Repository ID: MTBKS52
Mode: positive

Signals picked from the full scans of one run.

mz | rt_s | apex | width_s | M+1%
621.384 | 1013 | 2.8e1 | 4 | -
733.622 | 1013 | 2.1e1 | 5 | -
124.090 | 1013 | 1.6e1 | 10 | -
509.450 | 1013 | 1.1e1 | 4 | -
690.629 | 1013 | 5.3e1 | 8 | -
506.441 | 1013 | 2.0e1 | 3 | -
626.504 | 1013 | 1.8e1 | 5 | -
645.555 | 1014 | 4.3e1 | 12 | -
524.481 | 1014 | 3.9e1 | 11 | -
716.642 | 1014 | 2.9e1 | 2 | -
730.646 | 1014 | 2.8e1 | 5 | -
584.571 | 1014 | 2.1e1 | 7 | -
492.416 | 1014 | 1.7e1 | 7 | -
574.493 | 1014 | 4.4e1 | 16 | -
649.587 | 1014 | 3.6e1 | 3 | -
686.594 | 1014 | 3.3e1 | 4 | -
600.502 | 1014 | 3.2e1 | 7 | -
700.615 | 1014 | 3.2e1 | 5 | -
655.530 | 1014 | 2.6e1 | 4 | -
355.265 | 1014 | 1.9e1 | 6 | -
103.965 | 1014 | 1.5e1 | 4 | -
301.135 | 1014 | 1.4e1 | 5 | -
540.506 | 1015 | 3.8e1 | 9 | -
736.653 | 1015 | 2.9e1 | 5 | -
538.134 | 1015 | 3.9e1 | 5 | -
671.561 | 1015 | 2.7e1 | 4 | -
575.478 | 1015 | 2.6e1 | 6 | -
498.461 | 1015 | 2.5e1 | 3 | -
406.297 | 1015 | 1.6e1 | 4 | -
637.591 | 1016 | 4.9e1 | 8 | -
559.466 | 1016 | 3.1e1 | 3 | -
611.161 | 1016 | 1.2e1 | 6 | -
591.508 | 1016 | 4.4e1 | 6 | -
427.258 | 1016 | 4.3e1 | 8 | -
273.159 | 1016 | 3.8e1 | 5 | -
551.486 | 1016 | 3.8e1 | 8 | -
569.547 | 1016 | 2.6e1 | 5 | -
555.528 | 1016 | 2.0e1 | 5 | -
528.507 | 1016 | 1.9e1 | 8 | -
709.630 | 1016 | 1.9e1 | 3 | -
603.517 | 1017 | 3.9e1 | 4 | -
182.186 | 1017 | 3.5e1 | 3 | -
543.073 | 1017 | 3.2e1 | 3 | -
586.496 | 1017 | 3.1e1 | 7 | -
518.438 | 1017 | 2.3e1 | 6 | -
556.446 | 1017 | 1.7e1 | 4 | -
570.428 | 1017 | 1.6e1 | 4 | -
643.533 | 1017 | 3.6e1 | 16 | -
430.887 | 1017 | 3.6e1 | 14 | -
338.319 | 1017 | 2.5e1 | 5 | -
561.467 | 1017 | 2.4e1 | 3 | -
217.102 | 1017 | 2.1e1 | 5 | -
391.257 | 1018 | 3.6e1 | 5 | -
414.250 | 1018 | 3.6e1 | 4 | -
570.539 | 1018 | 2.9e1 | 6 | -
504.407 | 1018 | 1.1e1 | 3 | -
536.474 | 1018 | 4.3e1 | 6 | -
510.455 | 1018 | 3.9e1 | 7 | -
563.485 | 1018 | 3.9e1 | 6 | -
549.472 | 1018 | 2.8e1 | 4 | -
760.689 | 1018 | 2.3e1 | 4 | -
498.468 | 1018 | 2.1e1 | 3 | -
497.444 | 1018 | 1.7e1 | 4 | -
768.650 | 1018 | 1.3e1 | 5 | -
554.514 | 1019 | 4.4e1 | 4 | -
649.594 | 1019 | 4.1e1 | 5 | -
577.504 | 1019 | 3.8e1 | 4 | -
682.592 | 1019 | 3.4e1 | 6 | -
667.536 | 1019 | 2.0e1 | 6 | -
609.559 | 1019 | 4.6e1 | 7 | -
700.608 | 1019 | 3.4e1 | 3 | -
471.296 | 1019 | 2.3e1 | 7 | -
103.961 | 1019 | 1.8e1 | 5 | -
136.024 | 1019 | 1.2e1 | 6 | -
562.497 | 1020 | 5.2e1 | 6 | -
561.458 | 1020 | 3.3e1 | 4 | -
393.272 | 1020 | 3.0e1 | 3 | -
685.571 | 1020 | 2.7e1 | 3 | -
703.647 | 1020 | 1.7e1 | 4 | -
605.533 | 1020 | 5.1e1 | 4 | -
273.155 | 1020 | 4.7e1 | 6 | -
957.465 | 1020 | 4.2e1 | 4 | -
718.641 | 1020 | 3.5e1 | 4 | -
534.464 | 1020 | 3.5e1 | 7 | -
720.644 | 1020 | 3.3e1 | 4 | -
669.565 | 1020 | 2.7e1 | 4 | -
229.138 | 1021 | 4.0e1 | 9 | -
680.650 | 1021 | 3.8e1 | 3 | -
714.624 | 1021 | 3.2e1 | 12 | -
506.430 | 1021 | 1.8e1 | 4 | -
688.601 | 1021 | 5.0e1 | 8 | -
623.576 | 1021 | 4.8e1 | 6 | -
593.357 | 1021 | 3.1e1 | 4 | -
511.465 | 1021 | 1.8e1 | 5 | -
716.632 | 1022 | 3.6e1 | 3 | -
565.509 | 1022 | 3.5e1 | 5 | -
146.979 | 1022 | 2.5e1 | 3 | -
677.634 | 1022 | 4.8e1 | 6 | -
621.379 | 1022 | 4.4e1 | 8 | -
541.516 | 1022 | 2.1e1 | 5 | -
284.170 | 1023 | 3.6e1 | 3 | -
653.502 | 1023 | 2.1e1 | 4 | -
524.481 | 1023 | 4.0e1 | 3 | -
211.165 | 1023 | 2.9e1 | 3 | -
584.560 | 1023 | 2.8e1 | 4 | -
545.447 | 1024 | 2.0e1 | 3 | -
509.461 | 1024 | 1.4e1 | 4 | -
567.525 | 1024 | 4.8e1 | 4 | -
129.991 | 1024 | 4.7e1 | 32 | -
659.572 | 1024 | 3.5e1 | 5 | -
553.513 | 1024 | 3.4e1 | 12 | -
572.465 | 1024 | 3.0e1 | 9 | -
726.620 | 1024 | 2.2e1 | 4 | -
766.630 | 1024 | 1.7e1 | 4 | -
875.598 | 1024 | 1.2e1 | 5 | -
670.572 | 1025 | 4.3e1 | 8 | -
569.536 | 1025 | 3.8e1 | 4 | -
182.189 | 1025 | 3.5e1 | 15 | -
304.964 | 1025 | 3.0e1 | 3 | -
147.936 | 1025 | 1.3e1 | 5 | -
575.484 | 1025 | 3.8e1 | 3 | -
537.481 | 1025 | 3.1e1 | 9 | -
558.452 | 1025 | 3.0e1 | 4 | -
217.100 | 1025 | 2.9e1 | 5 | -
525.471 | 1025 | 2.2e1 | 6 | -
521.441 | 1025 | 1.7e1 | 5 | -
343.969 | 1025 | 1.1e1 | 3 | -
680.633 | 1026 | 4.8e1 | 8 | -
546.455 | 1026 | 4.2e1 | 3 | -
629.514 | 1026 | 4.0e1 | 6 | -
601.494 | 1026 | 3.9e1 | 9 | -
689.614 | 1026 | 3.9e1 | 13 | -
186.149 | 1026 | 2.3e1 | 4 | -
663.417 | 1026 | 2.0e1 | 6 | -
598.451 | 1026 | 1.8e1 | 5 | -
934.446 | 1026 | 1.7e1 | 4 | -
565.500 | 1026 | 4.6e1 | 10 | -
714.625 | 1026 | 4.4e1 | 3 | -
712.612 | 1026 | 3.8e1 | 14 | -
539.491 | 1026 | 3.5e1 | 6 | -
691.622 | 1026 | 3.5e1 | 4 | -
734.711 | 1026 | 3.4e1 | 3 | -
627.506 | 1026 | 3.3e1 | 2 | -
720.659 | 1026 | 3.1e1 | 3 | -
197.980 | 1026 | 1.6e1 | 4 | -
554.382 | 1026 | 1.3e1 | 3 | -
684.581 | 1027 | 4.4e1 | 7 | -
531.353 | 1027 | 3.7e1 | 7 | -
711.603 | 1027 | 2.7e1 | 4 | -
754.668 | 1027 | 1.8e1 | 3 | -
613.493 | 1027 | 3.7e1 | 7 | -
587.480 | 1027 | 3.0e1 | 3 | -
756.662 | 1027 | 1.9e1 | 4 | -
749.635 | 1027 | 1.6e1 | 4 | -
436.348 | 1027 | 1.3e1 | 3 | -
637.600 | 1028 | 5.2e1 | 5 | -
526.493 | 1028 | 4.9e1 | 3 | -
556.547 | 1028 | 2.7e1 | 4 | -
537.874 | 1028 | 2.5e1 | 6 | -
529.398 | 1028 | 1.7e1 | 4 | -
577.508 | 1028 | 5.2e1 | 5 | -
631.549 | 1028 | 5.0e1 | 5 | -
535.458 | 1028 | 3.4e1 | 4 | -
170.099 | 1028 | 1.5e1 | 5 | -
591.509 | 1029 | 5.3e1 | 5 | -
555.523 | 1029 | 3.1e1 | 13 | -
685.576 | 1029 | 3.0e1 | 8 | -
541.517 | 1029 | 2.6e1 | 5 | -
772.685 | 1029 | 2.0e1 | 6 | -
236.984 | 1029 | 1.3e1 | 4 | -
469.897 | 1029 | 4.4e1 | 13 | -
522.471 | 1029 | 4.1e1 | 2 | -
326.859 | 1029 | 2.0e1 | 6 | -
524.482 | 1030 | 5.1e1 | 5 | -
663.604 | 1030 | 4.9e1 | 9 | -
696.613 | 1030 | 3.6e1 | 7 | -
401.917 | 1030 | 3.3e1 | 15 | -
515.314 | 1030 | 1.7e1 | 5 | -
273.160 | 1030 | 4.4e1 | 5 | -
653.505 | 1030 | 2.2e1 | 4 | -
548.483 | 1031 | 4.7e1 | 4 | -
586.482 | 1031 | 3.8e1 | 12 | -
229.133 | 1031 | 3.5e1 | 12 | -
498.462 | 1031 | 2.9e1 | 7 | -
547.452 | 1031 | 2.9e1 | 5 | -
575.361 | 1031 | 2.7e1 | 10 | -
558.472 | 1031 | 2.3e1 | 4 | -
605.860 | 1031 | 2.2e1 | 6 | -
440.908 | 1031 | 2.0e1 | 4 | -
543.414 | 1031 | 1.7e1 | 5 | -
493.406 | 1031 | 1.4e1 | 4 | -
522.460 | 1032 | 4.3e1 | 5 | -
102.132 | 1032 | 3.4e1 | 49 | -
498.471 | 1032 | 3.1e1 | 12 | -
494.427 | 1032 | 2.8e1 | 3 | -
584.449 | 1032 | 2.7e1 | 5 | -
794.672 | 1032 | 1.1e1 | 4 | -
615.517 | 1032 | 4.8e1 | 4 | -
732.650 | 1032 | 4.6e1 | 8 | -
539.501 | 1032 | 3.7e1 | 7 | -
